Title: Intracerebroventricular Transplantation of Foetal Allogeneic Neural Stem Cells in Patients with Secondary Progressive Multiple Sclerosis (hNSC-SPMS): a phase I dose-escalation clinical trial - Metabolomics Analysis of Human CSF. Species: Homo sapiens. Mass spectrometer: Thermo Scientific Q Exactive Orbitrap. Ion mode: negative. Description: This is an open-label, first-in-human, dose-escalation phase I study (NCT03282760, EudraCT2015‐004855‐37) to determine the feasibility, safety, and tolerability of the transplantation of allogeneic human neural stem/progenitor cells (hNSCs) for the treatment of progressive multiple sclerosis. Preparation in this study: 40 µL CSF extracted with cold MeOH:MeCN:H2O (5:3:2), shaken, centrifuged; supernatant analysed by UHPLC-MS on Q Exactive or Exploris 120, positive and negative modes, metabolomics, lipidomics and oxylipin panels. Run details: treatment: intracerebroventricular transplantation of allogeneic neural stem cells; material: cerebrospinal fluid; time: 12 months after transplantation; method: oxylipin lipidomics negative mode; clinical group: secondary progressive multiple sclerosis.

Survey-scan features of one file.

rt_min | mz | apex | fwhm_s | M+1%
0.64 | 766.551 | 1.5e5 | 2 | -
0.64 | 456.834 | 1.5e5 | 2 | -
0.64 | 604.654 | 1.4e5 | 2 | -
0.64 | 164.909 | 1.3e5 | 3 | -
0.64 | 326.820 | 1.3e5 | 3 | -
0.64 | 536.712 | 1.1e5 | 1 | -
0.64 | 408.770 | 2.6e5 | 3 | -
0.64 | 508.757 | 2.5e5 | 7 | -
0.64 | 334.882 | 2.4e5 | 3 | -
0.64 | 596.623 | 2.3e5 | 6 | -
0.64 | 624.675 | 2.3e5 | 7 | -
0.64 | 756.523 | 2.1e5 | 4 | -
0.64 | 208.905 | 2.1e5 | 5 | -
0.64 | 350.811 | 2.1e5 | 3 | -
0.64 | 478.707 | 1.9e5 | 3 | -
0.64 | 536.666 | 1.9e5 | 2 | -
0.64 | 652.630 | 1.6e5 | 2 | -
0.64 | 626.672 | 1.5e5 | 3 | -
0.64 | 764.554 | 1.5e5 | 2 | -
0.64 | 576.745 | 1.5e5 | 2 | -
0.64 | 262.961 | 1.5e5 | 2 | -
0.64 | 634.703 | 1.3e5 | 2 | -
0.64 | 682.633 | 1.3e5 | 2 | -
0.65 | 526.684 | 3.0e5 | 5 | -
0.65 | 388.846 | 3.0e5 | 7 | -
0.65 | 754.526 | 2.8e5 | 3 | -
0.65 | 566.716 | 2.7e5 | 6 | -
0.65 | 264.867 | 2.6e5 | 6 | -
0.65 | 564.719 | 2.2e5 | 7 | -
0.65 | 257.075 | 2.2e5 | 6 | -
0.65 | 180.059 | 2.1e5 | 8 | -
0.65 | 468.725 | 2.1e5 | 4 | -
0.65 | 450.799 | 1.6e5 | 3 | -
0.65 | 480.704 | 1.6e5 | 2 | -
0.65 | 386.925 | 1.4e5 | 2 | -
0.65 | 598.621 | 1.4e5 | 2 | -
0.65 | 680.636 | 1.1e5 | 3 | -
0.65 | 206.908 | 2.7e5 | 6 | -
0.65 | 252.901 | 2.0e5 | 5 | -
0.65 | 446.805 | 1.7e5 | 7 | -
0.65 | 254.898 | 1.7e5 | 5 | -
0.65 | 538.663 | 1.2e5 | 2 | -
0.65 | 604.615 | 1.1e5 | 2 | -
0.65 | 284.821 | 1.0e5 | 2 | -
0.66 | 296.801 | 2.0e5 | 4 | -
0.66 | 400.738 | 1.9e5 | 5 | -
0.66 | 154.897 | 1.8e5 | 9 | -
0.66 | 249.013 | 1.5e5 | 3 | -
0.67 | 294.804 | 2.9e5 | 6 | -
0.67 | 614.722 | 2.8e5 | 6 | -
0.67 | 254.838 | 2.4e5 | 6 | -
0.67 | 634.569 | 2.3e5 | 5 | -
0.67 | 596.582 | 2.2e5 | 4 | -
0.67 | 651.547 | 2.1e5 | 3 | -
0.67 | 659.556 | 2.1e5 | 5 | -
0.67 | 634.613 | 2.1e5 | 7 | -
0.67 | 658.556 | 2.0e5 | 2 | -
0.67 | 700.559 | 1.9e5 | 6 | -
0.67 | 410.721 | 1.9e5 | 4 | -
0.67 | 176.009 | 1.8e5 | 7 | -
0.67 | 599.599 | 1.7e5 | 5 | -
0.67 | 590.589 | 1.6e5 | 4 | -
0.67 | 258.832 | 1.5e5 | 5 | -
0.67 | 412.718 | 1.4e5 | 3 | -
0.67 | 744.498 | 3.0e5 | 6 | -
0.67 | 380.890 | 2.7e5 | 7 | -
0.67 | 657.559 | 2.5e5 | 3 | -
0.67 | 518.652 | 2.5e5 | 6 | -
0.67 | 670.685 | 2.3e5 | 9 | -
0.67 | 269.261 | 2.2e5 | 2 | -
0.67 | 672.681 | 2.1e5 | 7 | -
0.67 | 644.553 | 1.8e5 | 4 | -
0.67 | 642.556 | 1.7e5 | 3 | -
0.67 | 466.682 | 1.5e5 | 4 | -
0.67 | 268.344 | 1.5e5 | 2 | -
0.68 | 222.999 | 3.1e5 | 6 | -
0.68 | 256.835 | 3.1e5 | 5 | -
0.68 | 624.584 | 2.6e5 | 6 | -
0.68 | 423.074 | 2.5e5 | 6 | -
0.68 | 741.481 | 2.4e5 | 3 | -
0.68 | 292.807 | 2.0e5 | 7 | -
0.68 | 592.587 | 1.9e5 | 3 | -
0.68 | 626.560 | 1.8e5 | 4 | -
0.68 | 392.707 | 1.7e5 | 3 | -
0.68 | 660.531 | 1.5e5 | 2 | -
0.68 | 719.150 | 1.5e5 | 5 | -
0.68 | 682.545 | 1.3e5 | 2 | -
0.68 | 302.768 | 1.3e5 | 2 | -
0.68 | 110.925 | 3.0e5 | 4 | -
0.68 | 632.529 | 2.4e5 | 5 | -
0.68 | 530.632 | 2.4e5 | 5 | -
0.68 | 748.490 | 2.2e5 | 6 | -
0.68 | 686.493 | 2.2e5 | 4 | -
0.68 | 733.469 | 1.8e5 | 5 | -
0.68 | 597.581 | 1.7e5 | 4 | -
0.68 | 730.639 | 1.6e5 | 7 | -
0.69 | 624.563 | 2.9e5 | 4 | -
0.69 | 616.643 | 2.8e5 | 5 | -
0.69 | 625.562 | 2.7e5 | 4 | -
0.69 | 683.520 | 2.6e5 | 4 | -
0.69 | 501.087 | 2.6e5 | 7 | -
0.69 | 696.476 | 2.6e5 | 4 | -
0.69 | 246.806 | 2.5e5 | 4 | -
0.69 | 112.922 | 2.4e5 | 5 | -
0.69 | 134.882 | 2.3e5 | 4 | -
0.69 | 472.673 | 2.3e5 | 4 | -
0.69 | 346.728 | 2.2e5 | 3 | -
0.69 | 681.525 | 2.2e5 | 3 | -
0.69 | 226.816 | 2.0e5 | 3 | -
0.69 | 598.557 | 2.0e5 | 5 | -
0.69 | 312.797 | 2.0e5 | 6 | -
0.69 | 744.450 | 1.7e5 | 4 | -
0.69 | 110.898 | 1.6e5 | 3 | -
0.69 | 624.737 | 1.5e5 | 4 | -
0.69 | 141.918 | 2.9e5 | 5 | -
0.69 | 492.813 | 2.8e5 | 5 | -
0.69 | 593.587 | 2.6e5 | 4 | -
0.69 | 316.791 | 2.4e5 | 5 | -
0.69 | 657.514 | 2.4e5 | 4 | -
0.69 | 674.601 | 2.3e5 | 6 | -
0.69 | 464.642 | 2.3e5 | 3 | -
0.69 | 248.803 | 2.3e5 | 4 | -
0.69 | 706.484 | 2.3e5 | 4 | -
0.69 | 705.488 | 2.2e5 | 4 | -
0.69 | 262.976 | 2.2e5 | 7 | -
0.69 | 742.452 | 2.0e5 | 6 | -
0.69 | 656.514 | 2.0e5 | 4 | -
0.69 | 552.694 | 1.8e5 | 3 | -
0.69 | 260.951 | 1.6e5 | 5 | -
0.69 | 645.533 | 1.5e5 | 3 | -
0.69 | 582.600 | 1.1e5 | 2 | -
0.70 | 672.515 | 3.0e5 | 4 | -
0.70 | 767.439 | 3.0e5 | 3 | -
0.70 | 764.444 | 3.0e5 | 4 | -
0.70 | 314.794 | 2.9e5 | 5 | -
0.70 | 144.954 | 2.9e5 | 3 | -
0.70 | 456.654 | 2.9e5 | 4 | -
0.70 | 572.572 | 2.9e5 | 4 | -
0.70 | 582.557 | 2.7e5 | 4 | -
0.70 | 638.518 | 2.6e5 | 5 | -
0.70 | 304.765 | 2.4e5 | 4 | -
0.70 | 144.966 | 2.3e5 | 4 | -
0.70 | 340.737 | 2.3e5 | 3 | -
0.70 | 306.762 | 2.2e5 | 3 | -
0.70 | 187.037 | 2.1e5 | 6 | -
0.70 | 690.485 | 2.1e5 | 3 | -
0.70 | 708.483 | 2.0e5 | 4 | -
0.70 | 404.686 | 2.0e5 | 5 | -
0.70 | 692.528 | 2.0e5 | 5 | -
0.70 | 658.512 | 1.9e5 | 3 | -
0.70 | 248.978 | 1.8e5 | 3 | -
0.70 | 599.555 | 1.7e5 | 3 | -
0.70 | 597.558 | 1.6e5 | 5 | -
0.70 | 238.999 | 1.6e5 | 2 | -
0.70 | 698.474 | 1.6e5 | 2 | -
0.70 | 276.789 | 1.3e5 | 3 | -
0.70 | 662.528 | 1.2e5 | 2 | -
0.70 | 186.941 | 2.7e5 | 4 | -
0.70 | 623.565 | 2.7e5 | 4 | -
0.70 | 622.678 | 2.3e5 | 7 | -
0.70 | 707.485 | 2.2e5 | 4 | -
0.70 | 730.563 | 2.1e5 | 6 | -
0.70 | 185.981 | 2.1e5 | 6 | -
0.70 | 763.447 | 2.0e5 | 4 | -
0.70 | 244.809 | 1.9e5 | 3 | -
0.70 | 752.438 | 1.8e5 | 3 | -
0.70 | 728.643 | 1.8e5 | 8 | -
0.70 | 648.129 | 1.7e5 | 8 | -
0.70 | 398.695 | 1.6e5 | 3 | -
0.70 | 293.039 | 1.3e5 | 3 | -
0.71 | 228.993 | 3.0e5 | 8 | -
0.71 | 436.776 | 2.9e5 | 4 | -
0.71 | 672.605 | 2.8e5 | 6 | -
0.71 | 448.802 | 2.7e5 | 7 | -
0.71 | 247.044 | 2.5e5 | 3 | -
0.71 | 494.735 | 2.4e5 | 5 | -
0.71 | 587.574 | 2.3e5 | 3 | -
0.71 | 111.007 | 2.1e5 | 10 | -
0.71 | 192.022 | 1.8e5 | 9 | -
0.71 | 384.809 | 1.8e5 | 5 | -
0.71 | 559.593 | 1.8e5 | 5 | -
0.71 | 285.073 | 1.5e5 | 3 | -
0.71 | 115.039 | 1.5e5 | 6 | -
0.71 | 247.031 | 2.2e5 | 3 | -
0.71 | 732.559 | 2.2e5 | 5 | -
0.71 | 241.012 | 1.9e5 | 7 | -
0.71 | 272.991 | 1.7e5 | 9 | -
0.71 | 450.800 | 1.6e5 | 3 | -
0.71 | 655.516 | 1.6e5 | 4 | -
0.71 | 670.608 | 1.5e5 | 7 | -
0.71 | 303.083 | 1.5e5 | 4 | -
0.71 | 791.467 | 1.4e5 | 5 | -
0.71 | 134.035 | 1.3e5 | 4 | -
0.71 | 754.526 | 1.3e5 | 3 | -
0.71 | 468.725 | 1.3e5 | 2 | -
0.72 | 151.025 | 2.8e5 | 8 | -
0.72 | 219.045 | 2.7e5 | 7 | -
0.72 | 275.054 | 2.4e5 | 8 | -
0.72 | 148.051 | 1.8e5 | 4 | -
0.72 | 504.764 | 1.7e5 | 6 | -
0.72 | 334.882 | 1.6e5 | 3 | -
0.72 | 132.056 | 1.5e5 | 4 | -
0.72 | 136.050 | 1.3e5 | 4 | -
0.72 | 682.633 | 1.2e5 | 2 | -
0.72 | 354.849 | 3.0e5 | 3 | -
0.72 | 650.634 | 2.2e5 | 2 | -
0.72 | 120.055 | 2.2e5 | 5 | -
0.72 | 706.595 | 1.9e5 | 3 | -
0.72 | 294.815 | 1.8e5 | 7 | -
0.72 | 215.362 | 1.7e5 | 3 | -
0.72 | 408.770 | 1.7e5 | 3 | -
0.72 | 340.917 | 1.6e5 | 2 | -
0.72 | 124.050 | 1.6e5 | 4 | -
0.72 | 534.716 | 1.5e5 | 2 | -
0.72 | 516.789 | 1.5e5 | 2 | -
0.72 | 274.989 | 1.3e5 | 5 | -
0.72 | 458.831 | 1.3e5 | 2 | -
0.72 | 342.913 | 1.3e5 | 2 | -
0.72 | 786.602 | 1.1e5 | 4 | -
0.72 | 398.875 | 1.0e5 | 1 | -
0.73 | 298.887 | 3.1e5 | 2 | -
0.73 | 170.943 | 2.8e5 | 2 | -
0.73 | 243.062 | 2.6e5 | 8 | -
0.73 | 528.725 | 2.4e5 | 3 | -
0.73 | 540.751 | 2.2e5 | 2 | -
0.73 | 238.931 | 2.1e5 | 2 | -
0.73 | 598.710 | 2.0e5 | 2 | -
0.73 | 600.707 | 1.8e5 | 1 | -
0.73 | 586.683 | 1.8e5 | 2 | -
0.73 | 482.792 | 1.7e5 | 2 | -
0.73 | 131.033 | 1.7e5 | 5 | -
0.73 | 538.754 | 1.4e5 | 1 | -
0.73 | 151.060 | 1.3e5 | 3 | -
0.73 | 209.066 | 2.1e5 | 5 | -
0.73 | 118.050 | 1.6e5 | 5 | -
0.73 | 213.049 | 1.6e5 | 2 | -
0.73 | 149.044 | 1.5e5 | 6 | -
0.73 | 416.802 | 1.3e5 | 2 | -
0.73 | 137.071 | 8.7e4 | 5 | -
0.74 | 292.818 | 1.3e5 | 7 | -
0.74 | 207.050 | 1.2e5 | 7 | -
0.74 | 199.018 | 9.6e4 | 2 | -
0.74 | 709.482 | 9.4e4 | 2 | -
0.74 | 315.093 | 7.3e4 | 3 | -
0.74 | 197.022 | 2.6e5 | 7 | -
0.74 | 115.919 | 1.2e5 | 6 | -
0.74 | 752.438 | 9.1e4 | 4 | -
0.74 | 121.039 | 7.9e4 | 4 | -
0.75 | 154.061 | 2.2e5 | 14 | -
0.75 | 789.468 | 1.4e5 | 3 | -
0.75 | 587.575 | 1.1e5 | 1 | -
0.75 | 156.894 | 1.1e5 | 3 | -
0.75 | 125.034 | 9.7e4 | 5 | -
0.75 | 787.471 | 9.7e4 | 3 | -
0.75 | 627.536 | 9.5e4 | 3 | -
0.75 | 242.979 | 9.0e4 | 2 | -
0.75 | 754.435 | 8.0e4 | 3 | -
0.75 | 690.486 | 8.0e4 | 3 | -
0.75 | 107.024 | 6.0e4 | 2 | -
0.76 | 130.943 | 1.2e5 | 3 | -
0.76 | 306.762 | 1.1e5 | 6 | -
0.76 | 281.036 | 6.3e4 | 3 | -
0.76 | 238.891 | 5.6e4 | 2 | -
0.77 | 339.898 | 2.3e5 | 2 | -
0.77 | 168.835 | 1.5e5 | 2 | -
0.77 | 172.829 | 1.3e5 | 3 | -
0.77 | 180.066 | 1.2e5 | 6 | -
0.77 | 564.781 | 1.1e5 | 2 | -
0.77 | 622.740 | 7.5e4 | 2 | -
0.77 | 227.999 | 5.9e4 | 4 | -
0.77 | 257.819 | 2.6e5 | 2 | -
0.77 | 255.822 | 2.5e5 | 2 | -
0.77 | 170.832 | 2.4e5 | 3 | -
0.77 | 341.895 | 2.0e5 | 2 | -
0.77 | 279.039 | 1.9e5 | 8 | -
0.77 | 253.843 | 1.7e5 | 1 | -
0.77 | 255.840 | 1.7e5 | 1 | -
0.77 | 166.834 | 1.3e5 | 3 | -
0.77 | 219.845 | 1.2e5 | 1 | -
0.77 | 267.944 | 9.8e4 | 2 | -
0.77 | 259.816 | 9.6e4 | 2 | -
0.77 | 343.892 | 8.8e4 | 2 | -
0.77 | 221.842 | 7.5e4 | 6 | -
0.77 | 259.023 | 7.4e4 | 5 | -
0.77 | 180.859 | 7.3e4 | 5 | -
0.77 | 217.866 | 7.1e4 | 2 | -
0.77 | 163.024 | 6.2e4 | 5 | -
0.77 | 201.034 | 6.0e4 | 3 | -
0.77 | 177.859 | 5.3e4 | 5 | -
0.77 | 612.533 | 5.3e4 | 3 | -
0.77 | 412.729 | 4.0e4 | 3 | -
0.78 | 232.988 | 1.3e5 | 5 | -
0.78 | 320.743 | 9.0e4 | 4 | -
0.78 | 168.024 | 5.5e4 | 4 | -
0.78 | 644.688 | 5.3e4 | 4 | -
0.78 | 324.737 | 3.9e4 | 3 | -
0.78 | 262.784 | 2.4e5 | 5 | -
0.78 | 135.894 | 2.3e5 | 3 | -
0.78 | 198.098 | 1.7e5 | 3 | -
0.78 | 148.863 | 1.5e5 | 5 | -
0.78 | 322.740 | 8.1e4 | 4 | -
0.78 | 178.858 | 7.6e4 | 4 | -
0.78 | 438.657 | 7.3e4 | 4 | -
0.78 | 496.615 | 6.8e4 | 3 | -
0.78 | 318.746 | 6.1e4 | 4 | -
0.78 | 378.701 | 5.9e4 | 3 | -
0.78 | 614.530 | 5.9e4 | 4 | -
0.78 | 308.906 | 5.9e4 | 4 | -
0.78 | 346.728 | 5.4e4 | 4 | -
0.78 | 552.577 | 4.9e4 | 2 | -
0.78 | 250.801 | 4.9e4 | 3 | -
0.78 | 364.721 | 4.7e4 | 4 | -
0.79 | 195.050 | 2.1e5 | 12 | -
0.79 | 264.781 | 1.6e5 | 5 | -
0.79 | 260.787 | 1.6e5 | 5 | -
0.79 | 156.865 | 1.0e5 | 2 | -
0.79 | 132.899 | 9.2e4 | 3 | -
0.79 | 114.933 | 7.6e4 | 5 | -
0.79 | 137.891 | 7.1e4 | 3 | -
0.79 | 133.886 | 7.0e4 | 4 | -
0.79 | 368.861 | 7.0e4 | 5 | -
0.79 | 151.873 | 6.9e4 | 2 | -
0.79 | 252.951 | 6.7e4 | 3 | -
0.79 | 583.667 | 5.7e4 | 3 | -
0.79 | 362.724 | 5.5e4 | 4 | -
0.79 | 250.947 | 5.2e4 | 3 | -
0.79 | 259.895 | 5.1e4 | 3 | -
0.79 | 340.712 | 4.3e4 | 4 | -
0.79 | 204.825 | 4.0e4 | 4 | -
0.79 | 188.847 | 3.8e4 | 2 | -
0.79 | 156.966 | 3.6e4 | 3 | -
0.80 | 308.099 | 2.9e5 | 6 | -
0.80 | 158.846 | 2.7e5 | 5 | -
0.80 | 167.833 | 2.5e5 | 7 | -
0.80 | 250.954 | 1.9e5 | 4 | -
0.80 | 154.868 | 1.7e5 | 2 | -
0.80 | 157.862 | 1.5e5 | 3 | -
0.80 | 168.831 | 1.1e5 | 6 | -
0.80 | 274.104 | 9.0e4 | 6 | -
0.80 | 175.839 | 8.7e4 | 2 | -
0.80 | 467.750 | 8.5e4 | 4 | -
0.80 | 554.574 | 6.0e4 | 4 | -
0.80 | 302.768 | 5.9e4 | 5 | -
0.80 | 336.911 | 5.4e4 | 3 | -
0.80 | 308.759 | 5.4e4 | 5 | -
0.80 | 642.691 | 5.3e4 | 4 | -
0.80 | 455.781 | 4.9e4 | 5 | -
0.80 | 223.918 | 4.8e4 | 12 | -
0.80 | 524.777 | 4.6e4 | 4 | -
0.80 | 310.903 | 4.5e4 | 3 | -
0.80 | 140.011 | 4.0e4 | 4 | -
0.80 | 702.647 | 3.7e4 | 2 | -
0.80 | 202.828 | 3.7e4 | 3 | -
0.80 | 176.836 | 2.5e5 | 2 | -
0.80 | 117.927 | 2.1e5 | 6 | -
0.80 | 166.835 | 1.4e5 | 4 | -
0.80 | 171.006 | 1.4e5 | 18 | -
0.80 | 173.842 | 9.3e4 | 2 | -
0.80 | 523.711 | 8.4e4 | 4 | -
0.80 | 340.736 | 8.3e4 | 5 | -
0.80 | 195.523 | 8.2e4 | 3 | -
0.80 | 527.705 | 7.2e4 | 3 | -
0.80 | 466.818 | 6.8e4 | 4 | -
0.80 | 290.088 | 6.7e4 | 5 | -
0.80 | 118.926 | 6.3e4 | 5 | -
0.80 | 159.844 | 5.9e4 | 4 | -
0.80 | 234.869 | 5.5e4 | 11 | -
0.80 | 436.660 | 5.2e4 | 4 | -
0.80 | 373.817 | 5.2e4 | 5 | -
0.80 | 366.057 | 4.6e4 | 3 | -
0.80 | 162.048 | 4.0e4 | 24 | -
0.80 | 138.970 | 3.0e4 | 3 | -
0.81 | 197.516 | 9.9e4 | 3 | -
0.81 | 465.753 | 8.3e4 | 3 | -
0.81 | 410.856 | 7.9e4 | 4 | -
0.81 | 526.774 | 7.1e4 | 4 | -
0.81 | 584.732 | 6.3e4 | 3 | -
0.81 | 297.918 | 6.0e4 | 5 | -
0.81 | 266.779 | 6.0e4 | 3 | -
0.81 | 170.846 | 5.9e4 | 3 | -
0.81 | 469.747 | 5.4e4 | 3 | -
0.81 | 380.698 | 4.9e4 | 3 | -
0.81 | 586.730 | 4.8e4 | 4 | -
0.81 | 149.934 | 4.5e4 | 3 | -
0.81 | 720.151 | 4.4e4 | 2 | -
0.81 | 470.812 | 4.1e4 | 3 | -
0.81 | 313.889 | 3.9e4 | 3 | -
0.81 | 191.928 | 3.8e4 | 3 | -
0.81 | 108.901 | 3.7e4 | 4 | -
0.81 | 152.011 | 3.4e4 | 2 | -
0.81 | 296.038 | 3.3e4 | 3 | -
0.81 | 235.918 | 2.5e5 | 11 | -
0.81 | 351.861 | 1.7e5 | 4 | -
0.81 | 353.858 | 1.6e5 | 4 | -
0.81 | 328.919 | 1.4e5 | 5 | -
0.81 | 147.937 | 1.1e5 | 4 | -
0.81 | 525.708 | 1.1e5 | 4 | -
0.81 | 408.859 | 9.5e4 | 5 | -
0.81 | 468.815 | 8.4e4 | 5 | -
0.81 | 277.912 | 8.2e4 | 5 | -
